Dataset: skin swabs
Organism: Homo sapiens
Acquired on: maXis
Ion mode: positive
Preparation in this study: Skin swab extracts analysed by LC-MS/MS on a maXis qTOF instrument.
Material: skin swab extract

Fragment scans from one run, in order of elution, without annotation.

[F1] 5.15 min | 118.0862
    118.0877: 999
    118.1076: 129

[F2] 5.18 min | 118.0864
    118.0847: 999
    118.1082: 170

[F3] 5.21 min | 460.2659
    89.0594: 30
    99.0485: 32
    111.0428: 42
    119.0868: 999
    120.0915: 214
    133.0857: 83
    135.0817: 265
    145.0522: 31
    147.0660: 43
    165.0614: 35
    171.1175: 32
    179.0031: 46
    191.1302: 48
    210.1161: 32
    219.0676: 43
    236.1600: 39
    279.1271: 35
    279.1760: 34
    281.1385: 247
    288.2018: 31
    294.1601: 56
    330.1831: 34
    351.0377: 43
    357.1905: 43
    360.1473: 30
    395.1519: 30
    415.2139: 879
    416.2126: 305
    418.1656: 33
    457.2935: 39
    460.2705: 571

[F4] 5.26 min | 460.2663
    101.0601: 62
    103.0355: 61
    107.0846: 72
    115.0545: 63
    119.0864: 683
    120.0899: 53
    124.0882: 80
    135.0810: 293
    147.0657: 53
    161.1138: 68
    167.1435: 80
    188.1550: 82
    204.1451: 46
    209.0870: 65
    233.1749: 94
    239.1819: 55
    263.1204: 65
    269.2241: 52
    280.2669: 54
    281.1390: 222
    282.1310: 53
    291.0346: 71
    295.1186: 50
    296.0627: 72
    349.1016: 53
    389.2638: 51
    397.1926: 54
    405.2720: 72
    415.1352: 54
    415.2086: 999
    416.2112: 309
    419.0737: 57
    438.2468: 81
    440.3205: 98
    457.2513: 70
    460.2673: 703

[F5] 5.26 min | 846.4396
    103.0401: 91
    119.0816: 173
    135.0809: 272
    161.1325: 173
    240.1501: 158
    263.0854: 106
    270.1178: 154
    281.1337: 228
    299.2006: 226
    302.0805: 201
    319.9284: 182
    331.1003: 150
    359.2233: 150
    415.2073: 999
    416.2233: 234
    417.2036: 182
    432.2273: 372
    433.2419: 196
    437.1875: 110
    461.2377: 110
    476.6729: 154
    497.2341: 125
    514.3516: 139
    529.2983: 207
    530.3848: 108
    543.9674: 141
    553.3711: 101
    578.1359: 133
    597.7973: 97
    701.3964: 95
    711.2372: 99
    765.4341: 97
    803.4922: 101
    807.4474: 95
    807.9991: 228
    843.4276: 139

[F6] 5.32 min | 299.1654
    91.0558: 104
    109.0991: 96
    115.0765: 132
    131.0849: 185
    149.1372: 114
    155.0846: 132
    169.1019: 167
    171.0942: 122
    173.1290: 93
    189.1123: 136
    193.0468: 124
    212.1075: 116
    218.8916: 66
    223.1105: 127
    239.1471: 95
    253.1924: 59
    254.1306: 170
    254.1778: 82
    255.2110: 263
    257.2453: 231
    297.1664: 103
    297.2828: 133
    299.1651: 999

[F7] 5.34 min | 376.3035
    119.0492: 258
    145.0637: 116
    159.1279: 221
    172.1329: 290
    187.1442: 238
    194.1414: 224
    225.1069: 270
    226.2092: 57
    254.2176: 145
    255.2522: 201
    255.8244: 77
    261.1284: 230
    266.1159: 221
    270.2473: 999
    271.2146: 216
    271.2507: 309
    283.1223: 429
    300.1735: 190
    315.1307: 150
    315.1752: 142
    321.1982: 241
    332.2378: 142
    333.1985: 156
    351.1495: 156
    352.1187: 219
    356.1433: 338
    356.6936: 91
    358.2945: 429
    360.4197: 31
    374.1227: 182
    374.1594: 150
    376.3002: 636

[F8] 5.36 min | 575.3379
    87.0425: 52
    101.0593: 63
    103.0744: 67
    131.0716: 91
    133.0847: 55
    149.0137: 56
    161.1143: 40
    171.1068: 71
    185.1508: 43
    205.1411: 55
    206.1306: 64
    227.1042: 76
    230.0548: 70
    255.1252: 39
    256.1752: 45
    265.0428: 49
    270.2491: 75
    281.1925: 81
    293.1736: 52
    298.8637: 47
    299.1185: 79
    299.1647: 999
    305.1508: 97
    314.2878: 50
    333.1476: 50
    340.1776: 52
    341.1900: 70
    342.1887: 37
    357.6718: 77
    362.2959: 74
    381.2204: 39
    421.2210: 60
    479.2815: 59
    495.2296: 74
    503.3129: 49
    575.3460: 42

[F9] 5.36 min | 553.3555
    97.1025: 33
    125.1339: 73
    176.1308: 35
    179.0742: 38
    226.2146: 59
    228.1196: 32
    270.2423: 129
    271.2468: 41
    314.2679: 491
    315.2707: 120
    316.2742: 38
    358.2938: 733
    359.3025: 127
    360.3016: 50
    370.2442: 58
    402.3197: 999
    403.3236: 218
    446.3474: 488
    447.3482: 131
    448.3577: 33
    490.3688: 211
    491.3806: 35
    508.3831: 61
    534.4002: 254
    535.3919: 33

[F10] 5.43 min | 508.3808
    133.0896: 52
    226.2173: 999
    227.2230: 177
    228.2231: 49
    465.3792: 34
    508.3833: 492

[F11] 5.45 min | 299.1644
    95.0856: 306
    104.9720: 265
    105.0708: 342
    119.0853: 388
    143.0861: 329
    145.0988: 347
    147.1218: 333
    157.1008: 351
    165.1667: 365
    169.0928: 274
    171.1132: 780
    173.1310: 675
    173.1718: 392
    193.1240: 324
    197.1303: 465
    199.1438: 784
    201.0096: 265
    213.1600: 324
    217.1263: 333
    226.2162: 570
    244.0761: 128
    255.2069: 999
    255.2428: 420
    257.2213: 429
    257.2471: 224
    263.1876: 287
    265.2259: 242
    273.1881: 237
    281.2416: 255
    299.1628: 214

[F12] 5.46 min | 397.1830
    192.8602: 100
    247.1741: 50
    255.2125: 81
    270.1787: 36
    279.2267: 77
    289.2174: 130
    315.1288: 999
    316.1434: 56
    317.0094: 31
    317.1304: 137
    333.1428: 330
    351.1548: 118
    351.2009: 69
    352.1608: 85
    353.1429: 84
    356.1638: 282
    357.1658: 69
    357.2166: 108
    374.1614: 68

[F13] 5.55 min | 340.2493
    116.0734: 514
    163.0813: 580
    175.9539: 132
    187.1458: 661
    195.1408: 559
    223.2449: 529
    239.2063: 389
    243.2146: 867
    249.1558: 632
    257.2281: 433
    275.2421: 727
    299.1639: 257
    299.2775: 522
    321.1782: 999
    322.1972: 831
    328.2182: 250
    338.1018: 470

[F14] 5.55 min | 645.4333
    85.1001: 177
    89.0621: 137
    99.1130: 172
    101.0599: 152
    140.1534: 163
    157.1060: 148
    167.0485: 215
    173.1322: 146
    179.0757: 188
    191.1306: 298
    193.0887: 404
    207.1082: 168
    207.1372: 130
    220.1066: 142
    221.1165: 217
    221.1377: 212
    241.2412: 131
    272.2087: 141
    275.2572: 148
    305.2194: 336
    321.1834: 236
    322.2384: 161
    331.1234: 152
    345.2048: 203
    353.2220: 131
    362.2101: 174
    367.1916: 999
    368.1954: 212
    386.2392: 223
    397.2537: 190
    408.2300: 131
    545.2624: 135
    553.7704: 142
    564.3502: 139
    598.3927: 152
    635.7390: 199

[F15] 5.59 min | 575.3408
    87.0460: 136
    89.0601: 215
    103.0753: 108
    178.0541: 117
    181.1565: 105
    193.0342: 126
    226.2140: 89
    250.1529: 128
    253.1026: 100
    253.1417: 147
    254.2537: 93
    258.2489: 110
    283.2051: 115
    299.1639: 999
    299.2485: 121
    300.1699: 457
    307.1148: 91
    318.2175: 126
    321.1119: 105
    340.1909: 241
    367.1609: 136
    379.1936: 135
    405.7293: 129
    411.2371: 119
    427.7772: 93
    438.7300: 126
    439.2840: 94
    447.3384: 107
    471.1089: 101
    472.3829: 131
    486.3037: 89
    489.8124: 129
    499.3127: 105
    548.3464: 98
    569.3014: 124
    573.3357: 238

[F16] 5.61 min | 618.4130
    85.0639: 9
    89.0512: 8
    117.0914: 9
    124.0827: 8
    133.0871: 9
    157.0936: 7
    173.9998: 6
    227.1735: 11
    252.0778: 6
    263.1786: 6
    267.1789: 7
    290.0204: 7
    299.1649: 18
    315.1780: 7
    321.1467: 22
    343.2312: 11
    345.2082: 11
    347.1317: 7
    373.9619: 8
    387.1025: 8
    449.3524: 9
    449.7853: 9
    471.7896: 16
    472.2849: 15
    474.2861: 7
    475.2913: 8
    475.8643: 7
    475.9988: 10
    477.9957: 9
    540.0230: 10
    558.0137: 12
    598.4161: 6
    599.4535: 7
    615.4616: 8
    616.4537: 8
    618.4165: 999

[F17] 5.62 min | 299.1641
    93.0680: 470
    145.0985: 264
    147.0832: 555
    153.1311: 518
    179.2004: 491
    197.1831: 106
    211.1153: 222
    211.1413: 201
    235.1035: 502
    243.1362: 418
    253.1944: 523
    255.2096: 999
    259.1901: 85
    281.2029: 391
    299.1663: 565

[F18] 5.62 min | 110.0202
    89.5079: 588
    90.5113: 546
    98.5112: 999
    98.6371: 90
    99.0154: 369
    99.5114: 304
    101.4822: 87

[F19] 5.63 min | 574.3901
    101.0620: 33
    110.0420: 26
    118.0848: 16
    133.0811: 18
    142.0520: 32
    147.1009: 20
    162.0307: 26
    176.0453: 28
    177.1125: 18
    199.0959: 15
    226.1024: 11
    233.0682: 11
    241.2060: 17
    244.2108: 13
    250.0534: 13
    291.1783: 11
    299.1624: 68
    327.2684: 13
    328.2094: 13
    341.2078: 14
    343.1427: 17
    381.2816: 11
    424.3033: 15
    427.7612: 59
    446.3469: 13
    449.7518: 22
    461.2184: 14
    490.3665: 13
    493.0266: 13
    511.2615: 12
    544.3635: 13
    551.1525: 14
    554.4173: 27
    556.7771: 20
    572.4412: 10
    574.3910: 999

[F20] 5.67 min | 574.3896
    103.0754: 40
    133.0885: 32
    159.1062: 38
    169.0880: 27
    169.1587: 42
    175.0773: 30
    180.1025: 34
    228.1256: 61
    233.9512: 29
    241.9424: 29
    243.0990: 29
    258.2776: 91
    261.1331: 132
    263.1467: 27
    280.1315: 26
    299.1675: 89
    300.1529: 44
    314.2658: 41
    345.1714: 27
    369.1476: 34
    380.3078: 42
    381.7236: 44
    388.2495: 44
    401.1658: 26
    406.2942: 29
    411.2517: 33
    470.0451: 33
    525.3029: 38
    532.5437: 26
    534.0566: 45
    540.4218: 30
    553.1521: 33
    571.3937: 33
    572.3995: 33
    572.4381: 60
    574.3922: 999

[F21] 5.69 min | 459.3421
    135.1191: 117
    137.1312: 106
    147.0973: 79
    165.1372: 110
    189.1152: 84
    192.1533: 87
    198.0232: 100
    203.1799: 128
    215.1767: 78
    249.1836: 133
    270.2445: 95
    273.2240: 79
    279.2191: 96
    282.2812: 999
    283.2809: 443
    295.1712: 112
    319.2248: 131
    326.3021: 139
    327.3059: 89
    328.3053: 95
    330.3088: 78
    351.2317: 80
    353.2343: 83
    359.1219: 134
    418.1703: 117
    419.1499: 168
    420.2154: 87
    423.3293: 79
    432.1733: 88
    438.2666: 152
    439.3571: 121
    442.3226: 101
    444.2748: 82
    457.2971: 139
    457.3586: 200
    459.3430: 464

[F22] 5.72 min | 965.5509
    140.0726: 256
    255.2019: 177
    256.2110: 216
    281.0653: 219
    311.2531: 189
    315.1920: 207
    319.2198: 326
    321.1453: 204
    337.1797: 856
    338.1749: 189
    341.1973: 183
    367.0204: 192
    411.2399: 207
    421.1281: 301
    443.7631: 231
    453.9578: 168
    471.1959: 299
    481.1855: 165
    495.0188: 216
    506.2741: 219
    533.0059: 213
    541.3393: 165
    615.2844: 161
    616.1768: 204
    642.1868: 183
    647.1437: 189
    651.3636: 204
    652.3638: 201
    655.3461: 247
    668.3196: 158
    843.6289: 250
    910.1779: 192
    910.5839: 198
    921.9951: 999
    923.0251: 560
    952.3629: 241

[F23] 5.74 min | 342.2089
    108.0830: 279
    240.2242: 741
    271.8872: 204
    272.1125: 924
    278.2133: 623
    282.2764: 569
    294.2761: 741
    300.1661: 805
    303.2326: 451
    306.1852: 977
    315.1566: 977
    323.2152: 773
    325.2142: 430
    325.2899: 999
    326.2176: 473
    342.2085: 462

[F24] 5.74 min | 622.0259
    117.0939: 59
    173.0997: 34
    191.9614: 37
    207.9496: 45
    221.1398: 36
    228.1190: 48
    245.9103: 35
    246.9231: 60
    248.9215: 49
    249.9661: 40
    289.9448: 35
    291.9339: 35
    297.2519: 39
    303.2499: 37
    313.2277: 53
    319.2203: 35
    331.9566: 36
    368.1257: 44
    374.2839: 34
    380.3074: 43
    391.9772: 35
    433.9604: 50
    457.9837: 46
    478.0087: 38
    496.0114: 44
    499.3287: 44
    503.7758: 35
    508.1249: 43
    512.2220: 46
    539.9977: 113
    542.9485: 40
    559.0053: 37
    620.0565: 39
    620.3397: 40
    620.3886: 35
    622.0315: 999

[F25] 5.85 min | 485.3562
    308.2947: 999
    309.2983: 254
    352.3201: 267
    353.3244: 78
    485.3559: 47

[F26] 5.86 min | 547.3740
    89.0606: 91
    103.0751: 68
    131.0668: 56
    133.0836: 117
    175.0938: 41
    177.1175: 58
    191.1259: 50
    206.1387: 67
    209.1171: 62
    228.0741: 44
    228.1178: 298
    233.1434: 46
    271.1974: 65
    273.2206: 47
    283.1794: 38
    309.2922: 56
    310.3030: 42
    315.2268: 56
    341.1468: 52
    341.2180: 47
    342.2144: 61
    349.1751: 39
    350.1780: 52
    359.1667: 41
    444.7934: 48
    464.1555: 67
    500.3598: 48
    503.3364: 41
    507.8430: 39
    521.7734: 61
    541.2267: 40
    543.1609: 41
    544.3063: 44
    544.3392: 40
    545.3600: 86
    547.3818: 999

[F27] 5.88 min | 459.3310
    89.0611: 59
    92.0606: 43
    159.1369: 54
    165.0486: 63
    177.1147: 85
    177.1684: 93
    188.1460: 47
    199.0965: 68
    226.2205: 52
    237.1515: 49
    250.1883: 67
    251.0581: 49
    255.0520: 61
    261.1845: 44
    269.1240: 67
    291.2275: 41
    310.2409: 67
    311.2421: 76
    318.2030: 49
    326.3044: 45
    341.2070: 43
    350.1689: 68
    352.1577: 47
    353.3252: 47
    370.2606: 47
    388.9664: 73
    400.3668: 54
    402.1898: 55
    411.2761: 45
    412.2151: 67
    417.9729: 41
    434.2041: 78
    440.3681: 54
    442.2803: 47
    457.2249: 47
    459.3294: 999

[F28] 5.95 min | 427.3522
    105.0709: 134
    147.1148: 139
    186.1929: 120
    187.0786: 161
    198.0749: 126
    240.2315: 159
    255.2225: 244
    259.1350: 176
    294.0714: 105
    308.2949: 999
    309.2919: 211
    322.2151: 194
    322.3088: 383
    329.1786: 143
    341.1985: 221
    343.1559: 116
    344.1435: 132
    345.1442: 215
    349.2903: 110
    354.0596: 101
    362.1954: 265
    363.1763: 87
    365.1550: 139
    365.2113: 155
    366.1674: 182
    379.1794: 325
    379.2100: 145
    380.3261: 136
    381.2084: 122
    390.2006: 89
    391.3517: 190
    409.3498: 639
    410.2005: 108
    410.3633: 126
    425.3667: 201
    427.3553: 709

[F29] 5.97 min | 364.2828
    162.1333: 108
    165.0960: 215
    181.0581: 230
    186.0731: 46
    195.1027: 277
    201.1572: 100
    211.1807: 110
    213.1632: 154
    237.1554: 184
    243.2285: 210
    249.7251: 46
    257.2261: 136
    317.2652: 46
    319.2249: 999
    319.2700: 143
    320.2350: 156
    344.2391: 82
    362.2751: 166

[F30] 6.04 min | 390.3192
    165.0948: 36
    212.2362: 66
    213.2424: 48
    240.2334: 999
    241.2364: 270
    241.3034: 32
    242.2409: 78
    349.1730: 43
    362.3325: 53
    390.3210: 353

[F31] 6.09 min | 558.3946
    89.0604: 68
    133.0882: 75
    177.0984: 40
    215.1999: 34
    235.1314: 46
    239.1063: 39
    247.1980: 41
    249.1603: 29
    255.1697: 22
    263.1846: 56
    277.2191: 76
    291.1516: 24
    305.1494: 59
    306.1608: 52
    307.1544: 36
    308.3131: 26
    315.1405: 52
    322.2487: 33
    341.2107: 32
    351.0274: 19
    369.2270: 27
    376.2957: 35
    389.2945: 31
    420.2747: 26
    447.2552: 99
    469.3482: 48
    513.3201: 22
    514.2946: 20
    526.2835: 28
    530.0505: 24
    531.3253: 57
    538.4193: 78
    555.2938: 33
    556.3310: 39
    556.4463: 93
    558.3932: 999

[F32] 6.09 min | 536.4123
    89.0640: 145
    133.0891: 138
    185.0741: 58
    199.0919: 72
    204.1252: 63
    223.1620: 55
    254.2448: 999
    255.2502: 177
    283.1678: 54
    318.1940: 58
    328.1994: 58
    381.2499: 81
    399.3107: 60
    408.3667: 146
    411.3281: 65
    425.3371: 69
    433.2429: 72
    437.2610: 69
    457.3381: 72
    462.2912: 62
    466.2654: 62
    471.3604: 86
    472.3466: 63
    476.3083: 56
    480.2722: 58
    492.4684: 62
    493.3286: 207
    493.3837: 64
    493.4143: 54
    494.3375: 168
    495.3408: 123
    496.3255: 60
    517.3522: 181
    518.3560: 87
    534.3522: 129
    536.4164: 278

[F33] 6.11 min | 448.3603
    118.0883: 168
    125.1331: 132
    133.0869: 193
    161.1214: 145
    175.1303: 52
    185.1522: 134
    191.1422: 124
    197.1411: 38
    199.0970: 174
    231.8886: 38
    254.1797: 59
    254.2514: 999
    254.2887: 80
    255.2491: 440
    255.7736: 46
    256.1699: 119
    271.2000: 134
    286.0591: 157
    305.9506: 174
    317.1950: 189
    323.3175: 170
    327.1888: 121
    337.1617: 119
    346.3264: 92
    359.1333: 94
    404.1664: 130
    407.1331: 101
    409.1472: 151
    410.2139: 128
    422.1217: 124
    427.3118: 128
    441.2471: 117
    445.3464: 121
    446.3242: 165
    448.3593: 293

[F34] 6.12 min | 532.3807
    102.0695: 188
    107.0849: 208
    109.1044: 198
    133.0814: 282
    165.0944: 139
    173.1215: 147
    175.1038: 133
    175.1332: 125
    189.1631: 129
    193.0549: 139
    201.1649: 139
    204.1792: 165
    223.1438: 133
    299.1631: 131
    317.2112: 145
    321.2476: 190
    363.3147: 315
    385.3162: 186
    386.1066: 151
    403.1919: 232
    403.2251: 311
    405.1946: 131
    408.3674: 999
    409.3756: 367
    451.1133: 131
    453.3436: 289
    453.4047: 133
    472.3413: 182
    481.2591: 129
    491.3196: 151
    493.3249: 623
    494.3293: 214
    515.3609: 285
    525.8225: 131
    526.2731: 141
    532.3775: 605

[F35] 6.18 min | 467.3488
    107.0849: 360
    133.0902: 187
    133.1044: 178
    140.1484: 160
    166.0930: 135
    171.1703: 139
    173.1441: 155
    175.1482: 143
    185.1510: 249
    187.1451: 139
    213.1614: 265
    221.1420: 230
    249.1793: 160
    261.1837: 139
    279.2157: 290
    297.2029: 184
    298.2065: 139
    316.1781: 149
    343.1633: 330
    360.2482: 156
    361.1696: 999
    379.1873: 410
    384.1932: 471
    385.2999: 265
    389.3158: 135
    399.2453: 185
    407.3336: 216
    408.3497: 191
    410.3120: 178
    420.2607: 139
    426.3477: 174
    441.2197: 172
    451.3224: 215
    451.3712: 553
    465.2733: 410
    467.3421: 551

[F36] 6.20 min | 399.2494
    89.0571: 352
    98.9731: 253
    119.0860: 271
    143.0106: 246
    177.1133: 215
    199.0744: 651
    199.1471: 250
    234.1937: 197
    243.1043: 232
    254.2608: 411
    271.1516: 584
    277.2177: 285
    284.2126: 285
    299.1665: 999
    299.2979: 120
    300.1652: 355
    316.6688: 204
    317.1963: 113
    318.0303: 127
    320.2542: 172
    327.2501: 130
    349.1634: 46
    351.2351: 179
    354.2586: 88
    363.2286: 271
    377.1426: 267
    379.3218: 165
    383.2475: 232
    383.2852: 225
    397.3302: 362

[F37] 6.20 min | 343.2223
    86.0971: 121
    109.1036: 40
    163.0715: 75
    240.2323: 140
    241.2582: 103
    265.2119: 93
    269.1596: 81
    279.1992: 107
    281.2430: 111
    283.1652: 52
    284.1750: 77
    290.1695: 59
    295.1978: 116
    296.2971: 68
    306.2539: 68
    325.2170: 999
    325.2934: 68
    326.2269: 61
    341.2067: 250
    341.2716: 88
    341.3138: 81
    341.3423: 120
    343.2185: 446

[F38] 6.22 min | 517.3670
    98.9847: 35
    109.0973: 37
    117.0914: 39
    121.0688: 28
    149.0881: 46
    157.1260: 47
    177.1057: 26
    199.1671: 38
    223.1569: 39
    227.1250: 33
    227.2039: 102
    228.1972: 52
    229.2359: 28
    234.1907: 51
    247.9914: 47
    263.1443: 26
    291.1350: 34
    303.1884: 40
    318.1834: 39
    321.2484: 38
    327.3206: 35
    328.1787: 32
    337.2299: 36
    349.1778: 28
    350.1833: 36
    402.3304: 39
    434.1501: 27
    443.2635: 44
    451.2334: 38
    461.2435: 35
    471.3362: 25
    479.1283: 27
    514.2857: 42
    514.3741: 35
    515.3569: 67
    517.3692: 999

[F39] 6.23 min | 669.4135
    103.0790: 53
    107.0548: 52
    144.0746: 45
    144.1008: 49
    147.1079: 51
    159.1392: 55
    174.1544: 50
    242.1112: 61
    271.2036: 50
    277.1807: 58
    279.1547: 73
    286.6883: 56
    317.1749: 67
    325.2243: 103
    326.2219: 60
    335.2601: 47
    341.2326: 99
    348.2542: 44
    349.1805: 494
    349.2878: 46
    352.2469: 50
    363.1816: 46
    365.1608: 56
    365.2225: 46
    374.1949: 50
    385.0791: 44
    385.2631: 51
    390.2023: 83
    515.7568: 56
    541.4534: 51
    608.7885: 53
    623.3890: 52
    631.4130: 58
    648.6362: 56
    665.3504: 48
    669.4166: 999

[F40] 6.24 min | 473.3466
    89.0613: 57
    95.0858: 32
    119.0868: 29
    133.0905: 25
    135.1171: 32
    163.1219: 28
    171.1185: 29
    179.1438: 25
    181.1242: 36
    183.1734: 39
    189.1253: 43
    189.1658: 24
    210.1154: 35
    215.1845: 26
    221.1357: 47
    221.1921: 59
    222.1556: 22
    222.1902: 22
    227.2008: 360
    228.2072: 85
    229.1252: 23
    233.1499: 38
    233.1948: 22
    245.1580: 27
    301.7005: 22
    319.1337: 24
    333.2560: 22
    343.1396: 22
    437.3395: 25
    450.2351: 22
    455.3532: 92
    457.3630: 26
    464.3165: 30
    470.3495: 54
    471.3108: 53
    473.3456: 999
